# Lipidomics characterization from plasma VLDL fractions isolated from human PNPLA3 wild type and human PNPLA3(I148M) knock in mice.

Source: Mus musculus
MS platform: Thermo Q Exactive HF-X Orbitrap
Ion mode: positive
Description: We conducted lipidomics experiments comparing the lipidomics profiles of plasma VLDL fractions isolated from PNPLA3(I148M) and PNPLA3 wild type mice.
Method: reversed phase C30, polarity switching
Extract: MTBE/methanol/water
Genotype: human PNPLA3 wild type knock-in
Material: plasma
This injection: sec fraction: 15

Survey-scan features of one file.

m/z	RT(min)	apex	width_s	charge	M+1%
215.2199	7.97	1.0e5	74	-	-
441.2977	7.98	2.5e5	58	-	-
423.3449	8.00	2.2e5	152	-	-
294.9388	8.06	1.0e5	34	-	-
432.2385	8.13	1.1e5	14	-	-
327.2016	8.18	1.0e5	20	-	-
730.6542	8.22	2.9e5	50	-	-
404.3314	8.29	1.1e5	167	-	-
360.3235	8.31	4.5e5	111	-	-
675.6767	8.32	1.1e5	46	-	-
319.0336	8.34	1.1e5	23	-	-
223.0699	8.35	3.3e5	12	-	-
293.1968	8.35	1.0e5	9	-	-
751.6335	8.37	3.3e5	15	1	58
277.0693	8.37	1.8e5	32	-	-
225.0653	8.37	1.7e5	8	-	-
731.6614	8.38	2.0e5	26	-	-
344.1761	8.38	1.7e5	167	-	-
786.6861	8.38	1.1e5	23	-	-
227.1006	8.38	1.1e5	128	-	-
320.0358	8.41	1.0e5	114	-	-
709.6823	8.43	1.5e5	49	-	-
347.0581	8.50	1.2e5	100	-	-
339.3451	8.51	4.2e5	140	-	-
517.2566	8.51	1.1e5	125	-	-
293.2698	8.53	1.0e5	11	-	-
361.3271	8.56	1.3e5	84	-	-
270.1558	8.56	1.0e5	49	-	-
776.2332	8.57	3.2e5	8	1	75
656.5105	8.78	1.3e5	14	-	-
661.4655	8.78	1.3e5	17	-	-
262.2376	8.78	1.2e5	57	-	-
229.1047	8.84	1.0e5	127	-	-
313.1168	9.16	1.1e5	81	-	-
366.3729	9.31	1.2e5	7	-	-
512.5041	9.39	1.6e5	57	-	-
431.3848	9.40	1.1e5	28	-	-
251.2230	9.40	1.1e5	129	-	-
717.6140	9.47	1.2e5	148	-	-
487.3609	9.47	1.0e5	39	-	-
546.4888	9.55	1.1e5	50	-	-
626.2160	9.56	1.3e5	5	-	-
340.3576	9.59	3.8e5	6	-	-
293.1723	9.62	1.4e5	274	-	-
266.1476	9.68	1.1e5	228	-	-
447.3452	9.70	1.8e5	72	-	-
254.1610	9.70	1.5e5	335	-	-
323.1827	9.77	1.1e5	123	-	-
851.2525	9.81	2.1e5	7	-	-
852.2519	9.81	1.9e5	7	-	-
333.2398	9.81	1.0e5	140	-	-
850.2524	9.83	2.2e5	8	-	-
294.9389	9.84	1.1e5	106	-	-
769.6088	9.86	1.1e5	8	-	-
353.1933	9.99	1.0e5	8	-	-
258.1562	10.01	1.2e5	260	-	-
512.3014	10.11	1.2e5	39	-	-
639.5829	10.12	1.9e5	37	-	-
215.0792	10.14	2.2e5	316	-	-
695.5495	10.17	1.1e5	27	-	-
675.6238	10.18	2.2e5	36	-	-
345.1884	10.21	1.3e5	344	-	-
674.6204	10.24	3.8e5	35	-	-
681.5827	10.24	1.6e5	39	-	-
207.0854	10.24	1.4e5	273	-	-
487.3609	10.24	1.0e5	43	-	-
640.5866	10.24	1.0e5	14	-	-
745.6575	10.26	4.0e5	56	1	56
261.0659	10.27	4.8e5	4	-	-
226.0122	10.27	3.8e5	4	-	-
242.0348	10.27	3.1e5	4	-	-
322.2528	10.27	2.6e5	6	-	-
256.0868	10.27	1.8e5	5	-	-
266.2227	10.27	1.2e5	17	-	-
280.0967	10.27	1.2e5	6	-	-
295.2244	10.32	1.2e5	100	-	-
660.6091	10.33	2.2e5	42	-	-
494.4765	10.42	2.5e5	255	-	-
480.5508	10.42	1.3e5	4	-	-
266.1385	10.43	1.1e5	168	-	-
487.3610	10.45	1.1e5	53	-	-
270.1559	10.45	1.0e5	119	-	-
528.4994	10.46	1.2e5	42	-	-
218.1081	10.46	1.0e5	24	-	-
213.0870	10.52	2.5e5	662	-	-
230.1752	10.54	1.1e5	222	-	-
531.4085	10.57	4.7e5	7	1	30
553.3905	10.58	2.1e5	9	1	41
701.5616	10.58	1.6e5	11	-	-
339.2140	10.58	1.1e5	259	-	-
360.3238	10.60	1.2e5	28	-	-
231.1202	10.61	1.5e5	231	-	-
323.1457	10.61	1.1e5	266	-	-
520.3332	10.61	1.0e5	5	-	-
535.5025	10.67	1.1e5	5	-	-
255.1063	10.70	4.5e5	224	-	-
567.4922	10.73	1.1e5	80	-	-
256.0870	10.73	1.1e5	11	-	-
215.2200	10.73	1.0e5	11	-	-
874.5584	10.80	1.2e5	7	-	-
663.6405	10.82	1.5e5	33	-	-
216.1457	10.83	1.3e5	247	-	-
307.1881	10.85	1.1e5	12	-	-
705.5911	10.86	2.9e5	44	1	55
333.2398	10.86	1.1e5	29	-	-
830.5700	10.95	1.3e5	10	-	-
242.0347	10.96	3.2e5	4	-	-
256.0868	10.96	2.1e5	6	-	-
280.0966	10.96	1.5e5	26	-	-
476.3069	10.96	1.2e5	226	-	-
746.6743	10.96	1.0e5	12	-	-
353.1933	10.98	1.1e5	30	-	-
780.5542	10.99	1.2e5	8	-	-
700.2342	11.02	1.2e5	4	-	-
235.1915	11.02	1.0e5	39	-	-
924.2713	11.07	1.9e5	6	1	71
517.2568	11.07	1.2e5	130	-	-
265.0908	11.07	1.0e5	232	-	-
671.6093	11.08	1.2e5	28	-	-
323.2190	11.10	1.2e5	249	-	-
288.9219	11.14	2.1e5	278	-	-
756.5547	11.18	3.0e5	18	-	-
295.2243	11.20	1.1e5	82	-	-
337.1379	11.20	1.0e5	14	-	-
757.5581	11.23	1.5e5	23	-	-
339.3734	11.23	1.1e5	43	-	-
746.6635	11.27	1.2e5	14	-	-
242.1611	11.27	1.0e5	55	-	-
227.1006	11.30	1.1e5	65	-	-
806.5701	11.32	2.9e5	11	1	49
363.3105	11.32	1.8e5	247	-	-
211.1441	11.32	1.0e5	58	-	-
369.2978	11.33	1.7e5	162	-	-
244.1405	11.39	1.5e5	249	-	-
533.5409	11.41	1.0e5	36	-	-
540.5357	11.44	1.7e5	38	-	-
291.2536	11.44	1.1e5	295	-	-
280.0968	11.44	1.0e5	11	-	-
429.3188	11.45	1.2e5	93	-	-
226.0992	11.45	1.1e5	219	-	-
341.2662	11.46	2.3e5	255	-	-
309.1674	11.46	1.1e5	270	-	-
216.1595	11.46	1.0e5	86	-	-
780.5544	11.48	1.9e5	10	1	54
201.1598	11.51	1.6e5	206	-	-
308.2432	11.51	1.4e5	282	-	-
227.1006	11.51	1.2e5	30	-	-
266.1386	11.51	1.1e5	79	-	-
268.1022	11.51	1.0e5	152	-	-
782.5701	11.54	3.5e5	11	-	-
251.2231	11.57	1.1e5	96	-	-
783.5738	11.58	1.9e5	9	-	-
356.2853	11.61	1.2e5	61	-	-
293.2088	11.61	1.0e5	82	-	-
421.3519	11.63	1.2e5	334	-	-
563.5338	11.67	1.1e5	71	-	-
305.0291	11.69	1.2e5	110	-	-
241.0697	11.72	1.2e5	162	-	-
508.5821	11.73	1.3e5	10	-	-
263.1866	11.77	1.1e5	87	-	-
265.2022	11.80	1.2e5	323	-	-
277.2019	11.80	1.0e5	20	-	-
268.1022	11.83	1.0e5	7	-	-
248.1241	11.88	1.5e5	115	-	-
279.1815	11.88	1.4e5	202	-	-
757.5577	11.89	1.2e5	10	-	-
744.5544	11.89	1.0e5	7	-	-
201.1235	11.89	1.0e5	21	-	-
356.9093	11.91	1.4e5	289	-	-
231.1592	11.91	1.3e5	126	-	-
756.5542	11.94	2.5e5	11	-	-
301.1620	11.94	1.3e5	94	-	-
512.3013	11.94	1.2e5	87	-	-
211.0927	11.94	1.2e5	197	-	-
506.5129	11.94	1.0e5	11	-	-
758.6780	11.95	2.5e5	26	-	-
847.6045	11.95	1.5e5	6	-	-
246.1206	11.95	1.1e5	17	-	-
570.5478	11.98	1.1e5	4	-	-
669.6214	11.99	1.9e5	24	-	-
251.2230	11.99	1.2e5	22	-	-
229.1913	11.99	1.1e5	18	-	-
685.6938	12.01	1.8e5	17	-	-
283.2129	12.01	1.5e5	159	-	-
265.0034	12.01	1.4e5	15	-	-
295.2128	12.01	1.3e5	177	-	-
211.1442	12.01	1.2e5	8	-	-
331.2091	12.02	1.2e5	34	-	-
255.1450	12.02	1.2e5	306	-	-
704.6606	12.04	4.2e5	22	-	-
744.7019	12.04	2.8e5	26	-	-
203.1505	12.04	1.2e5	13	-	-
508.5817	12.05	4.1e5	6	1	36
328.2541	12.05	2.8e5	130	-	-
359.1675	12.05	1.9e5	33	-	-
647.6463	12.05	1.3e5	5	-	-
262.2376	12.05	1.3e5	44	-	-
512.3011	12.05	1.1e5	6	-	-
215.1755	12.05	1.1e5	206	-	-
227.1870	12.07	2.2e5	175	-	-
283.2244	12.07	1.9e5	403	-	-
237.1343	12.07	1.7e5	405	-	-
405.1256	12.07	1.4e5	223	-	-
323.1826	12.07	1.3e5	118	-	-
690.6471	12.07	1.3e5	8	-	-
285.2981	12.07	1.3e5	32	-	-
267.1930	12.07	1.2e5	19	-	-
542.4268	12.07	1.2e5	345	-	-
235.1915	12.07	1.1e5	50	-	-
287.1466	12.08	1.3e5	145	-	-
305.1571	12.10	1.1e5	11	-	-
338.2174	12.10	1.1e5	311	-	-
257.1607	12.11	1.6e5	312	-	-
214.1802	12.11	1.4e5	225	-	-
732.6894	12.11	1.4e5	14	-	-
279.1576	12.11	1.3e5	19	-	-
277.2020	12.11	1.0e5	13	-	-
211.1805	12.13	1.9e5	351	-	-
452.3583	12.13	1.6e5	161	-	-
207.1493	12.13	1.2e5	8	-	-
496.3851	12.13	1.1e5	200	-	-
265.2387	12.14	1.5e5	217	-	-
302.2337	12.14	1.4e5	264	-	-
421.3516	12.14	1.1e5	11	-	-
291.2536	12.14	1.0e5	6	-	-
746.6987	12.16	2.7e5	17	-	-
309.2279	12.16	1.6e5	122	-	-
756.6812	12.16	1.6e5	17	-	-
295.2492	12.16	1.4e5	6	-	-
293.2698	12.16	1.2e5	86	-	-
717.6139	12.16	1.2e5	82	-	-
345.1883	12.16	1.2e5	4	-	-
307.2490	12.16	1.2e5	183	-	-
282.1918	12.16	1.1e5	11	-	-
313.1168	12.16	1.1e5	121	-	-
547.4000	12.17	2.1e5	6	-	-
309.1305	12.17	1.7e5	43	-	-
297.2035	12.17	1.5e5	158	-	-
213.1710	12.17	1.4e5	26	-	-
201.6382	12.17	1.4e5	9	-	-
242.1612	12.17	1.4e5	14	-	-
207.0853	12.17	1.3e5	4	-	-
229.1047	12.17	1.2e5	110	-	-
275.1234	12.18	2.4e5	18	-	-
226.9515	12.18	2.2e5	212	-	-
329.1933	12.18	1.8e5	241	-	-
211.0925	12.18	1.6e5	8	-	-
337.2344	12.18	1.5e5	74	-	-
240.1530	12.18	1.4e5	145	-	-
201.6436	12.18	1.1e5	6	-	-
331.1125	12.20	2.9e5	43	-	-
227.1005	12.20	2.1e5	12	-	-
325.1981	12.20	1.5e5	251	-	-
720.5188	12.20	1.4e5	4	-	-
220.9346	12.20	1.2e5	14	-	-
238.1660	12.20	1.2e5	34	-	-
381.3404	12.20	1.1e5	114	-	-
406.2932	12.20	1.1e5	8	-	-
681.5792	12.21	4.6e5	11	1	44
261.0658	12.21	4.5e5	15	-	-
240.1148	12.21	4.0e5	11	-	-
279.1064	12.21	2.9e5	14	-	-
556.5307	12.21	2.8e5	13	-	-
353.1545	12.21	2.8e5	13	-	-
393.4220	12.21	2.6e5	5	-	-
700.6364	12.21	2.6e5	27	-	-
815.7160	12.21	2.1e5	33	-	-
550.5392	12.21	1.8e5	78	-	-
294.9389	12.21	1.3e5	103	-	-
776.6987	12.21	1.2e5	11	-	-
265.1270	12.21	1.1e5	7	-	-
205.0749	12.21	1.1e5	5	-	-
409.3131	12.23	4.7e5	9	-	-
251.1115	12.23	4.4e5	13	-	-
360.3237	12.23	3.9e5	7	-	-
798.7202	12.23	3.2e5	27	-	-
265.0907	12.23	3.1e5	11	-	-
381.1495	12.23	3.1e5	10	-	-
757.6208	12.23	3.0e5	5	2	96
281.1220	12.23	2.8e5	13	-	-
771.6947	12.23	2.7e5	19	-	-
546.4886	12.23	2.5e5	10	-	-
375.3892	12.23	2.4e5	4	-	-
212.1587	12.23	2.0e5	177	-	-
266.1728	12.23	2.0e5	18	-	-
723.7083	12.23	1.8e5	23	-	-
327.1776	12.23	1.8e5	143	-	-
297.1671	12.23	1.7e5	61	-	-
647.6469	12.23	1.7e5	6	-	-
216.1456	12.23	1.6e5	15	-	-
290.2338	12.23	1.5e5	164	-	-
512.3013	12.23	1.5e5	15	-	-
241.0696	12.23	1.5e5	12	-	-
270.1559	12.23	1.5e5	20	-	-
240.1899	12.23	1.4e5	12	-	-
269.1607	12.23	1.4e5	142	-	-
214.0498	12.23	1.4e5	9	-	-
414.2696	12.23	1.4e5	30	-	-
231.1350	12.23	1.3e5	195	-	-
269.0647	12.24	4.6e5	11	-	-
283.0802	12.24	4.0e5	11	-	-
339.1389	12.24	4.0e5	9	-	-
388.8005	12.24	3.3e5	8	2	65
860.7652	12.24	2.9e5	27	-	-
751.6328	12.24	2.1e5	13	-	-
567.4921	12.24	1.9e5	20	-	-
226.0992	12.24	1.8e5	19	-	-
260.1353	12.24	1.8e5	11	-	-
268.1022	12.24	1.7e5	17	-	-
563.5338	12.24	1.7e5	70	-	-
337.1603	12.24	1.6e5	7	-	-
385.2926	12.24	1.5e5	22	-	-
323.1453	12.24	1.3e5	27	-	-
645.4983	12.24	1.3e5	41	-	-
339.1774	12.26	2.2e5	17	-	-
255.2179	12.26	2.1e5	55	-	-
282.1174	12.26	1.9e5	12	-	-
266.1475	12.26	1.7e5	58	-	-
258.1562	12.26	1.4e5	53	-	-
335.2188	12.26	1.2e5	10	-	-
753.7198	12.27	4.8e5	24	1	60
709.6920	12.27	4.2e5	22	1	51
395.3511	12.27	4.1e5	14	-	-
663.6404	12.27	1.9e5	28	-	-
750.7229	12.27	1.9e5	22	-	-
577.5675	12.27	1.9e5	70	-	-
310.1122	12.27	1.8e5	4	-	-
749.7248	12.27	1.8e5	18	-	-
257.1722	12.27	1.7e5	195	-	-
265.1774	12.27	1.6e5	8	-	-
224.1501	12.27	1.6e5	63	-	-
999.8709	12.27	1.5e5	7	-	-
408.3321	12.27	1.5e5	52	-	-
429.3189	12.27	1.4e5	13	-	-
295.2128	12.27	1.4e5	6	-	-
294.2277	12.27	1.2e5	17	-	-
477.4784	12.29	2.9e5	237	-	-
224.9594	12.29	2.8e5	14	-	-
350.2665	12.29	2.0e5	63	-	-
281.1721	12.29	1.8e5	25	-	-
800.7256	12.29	1.7e5	29	-	-
551.2409	12.29	1.7e5	18	-	-
736.6355	12.29	1.6e5	6	-	-
822.6005	12.29	1.5e5	6	-	-
256.0869	12.29	1.5e5	11	-	-
601.4721	12.29	1.4e5	62	-	-
353.2296	12.29	1.0e5	11	-	-
710.6166	12.30	3.4e5	29	-	-
517.2567	12.30	2.3e5	15	-	-
706.5937	12.30	2.1e5	34	-	-
839.7931	12.30	1.8e5	24	-	-
799.7237	12.30	1.8e5	24	-	-
761.6891	12.30	1.7e5	13	-	-
279.1814	12.30	1.7e5	48	-	-
257.1359	12.30	1.6e5	332	-	-
283.1874	12.30	1.6e5	80	-	-
291.2537	12.30	1.3e5	4	-	-
346.3332	12.32	2.1e5	6	-	-
430.3640	12.32	2.0e5	18	-	-
665.6020	12.32	1.8e5	12	-	-
249.1708	12.32	1.7e5	230	-	-
535.5025	12.32	1.5e5	57	-	-
875.7567	12.32	1.5e5	10	-	-
254.1609	12.32	1.3e5	55	-	-
228.1456	12.32	1.3e5	6	-	-
219.0861	12.32	1.1e5	11	-	-
769.6920	12.33	4.3e5	28	-	-
725.6880	12.33	2.9e5	9	-	-
786.6841	12.33	2.4e5	10	-	-
363.3104	12.33	2.1e5	49	-	-
337.1981	12.33	1.2e5	23	-	-
307.2489	12.33	1.1e5	25	-	-
786.5253	12.35	3.0e5	7	-	-
755.6775	12.35	2.4e5	30	-	-
313.1982	12.35	1.7e5	60	-	-
443.1831	12.35	1.7e5	42	-	-
231.1592	12.35	1.4e5	29	-	-
785.6877	12.35	1.4e5	10	-	-
233.1536	12.35	1.3e5	15	-	-
814.7149	12.36	2.9e5	25	-	-
203.1503	12.36	1.3e5	8	-	-
225.0653	12.36	1.3e5	14	-	-
409.1982	12.36	1.1e5	8	-	-
546.2854	12.36	1.1e5	12	-	-
739.5946	12.38	4.0e5	14	1	57
323.2189	12.38	1.3e5	48	-	-
549.4820	12.38	1.2e5	16	-	-
611.1854	12.39	1.8e5	17	-	-
733.5556	12.39	1.8e5	11	-	-
731.6866	12.39	1.5e5	3	-	-
567.4922	12.39	1.5e5	27	-	-
280.1760	12.39	1.2e5	45	-	-
251.2230	12.39	1.2e5	28	-	-
610.1844	12.41	2.6e5	12	-	-
214.1802	12.41	1.2e5	41	-	-
732.5515	12.44	3.4e5	20	-	-
219.1449	12.44	1.9e5	325	-	-
325.1982	12.44	1.8e5	50	-	-
240.1808	12.44	1.3e5	44	-	-
353.9361	12.44	1.2e5	38	-	-
